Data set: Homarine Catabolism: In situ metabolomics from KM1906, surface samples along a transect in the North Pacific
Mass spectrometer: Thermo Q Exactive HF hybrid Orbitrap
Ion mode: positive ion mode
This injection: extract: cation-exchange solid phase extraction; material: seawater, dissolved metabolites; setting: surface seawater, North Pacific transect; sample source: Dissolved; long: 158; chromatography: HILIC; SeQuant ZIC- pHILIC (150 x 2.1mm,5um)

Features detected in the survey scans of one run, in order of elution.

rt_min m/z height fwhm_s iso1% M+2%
1.77 131.107 3.6e4 16 - -
1.77 145.134 3.3e4 13 - -
1.77 332.186 3.3e4 27 - -
1.77 181.086 3.2e4 6 - -
1.77 344.160 2.8e4 5 - -
1.77 156.991 2.7e4 25 - -
1.77 288.217 2.5e4 21 - -
1.77 177.128 2.2e4 18 - -
1.77 72.045 2.2e4 6 - -
1.77 224.165 1.9e4 9 - -
1.78 146.118 6.9e4 8 - -
1.78 218.139 6.3e4 9 - -
1.78 223.097 6.2e4 29 - -
1.78 164.107 4.8e4 13 - -
1.78 150.092 4.7e4 11 - -
1.78 149.096 4.3e4 32 - -
1.78 233.118 2.9e4 6 - -
1.78 474.894 2.7e4 20 - -
1.78 428.276 2.7e4 8 - -
1.78 153.128 2.6e4 8 - -
1.78 113.060 2.5e4 15 - -
1.78 78.956 2.4e4 19 - -
1.78 207.138 2.3e4 17 - -
1.78 304.249 2.2e4 19 - -
1.80 141.114 9.4e4 59 - -
1.80 241.228 8.2e4 10 - -
1.80 179.128 6.6e4 6 - -
1.80 237.196 5.9e4 13 - -
1.80 97.065 5.7e4 28 - -
1.80 251.128 5.4e4 8 - -
1.80 166.144 5.0e4 6 - -
1.80 130.123 4.3e4 7 - -
1.80 288.113 4.3e4 57 - -
1.80 176.107 3.9e4 16 - -
1.80 402.234 3.9e4 8 - -
1.80 227.612 3.4e4 25 - -
1.80 93.070 3.3e4 41 - -
1.80 208.170 3.0e4 20 - -
1.80 333.169 2.6e4 6 - -
1.80 254.223 2.5e4 7 - -
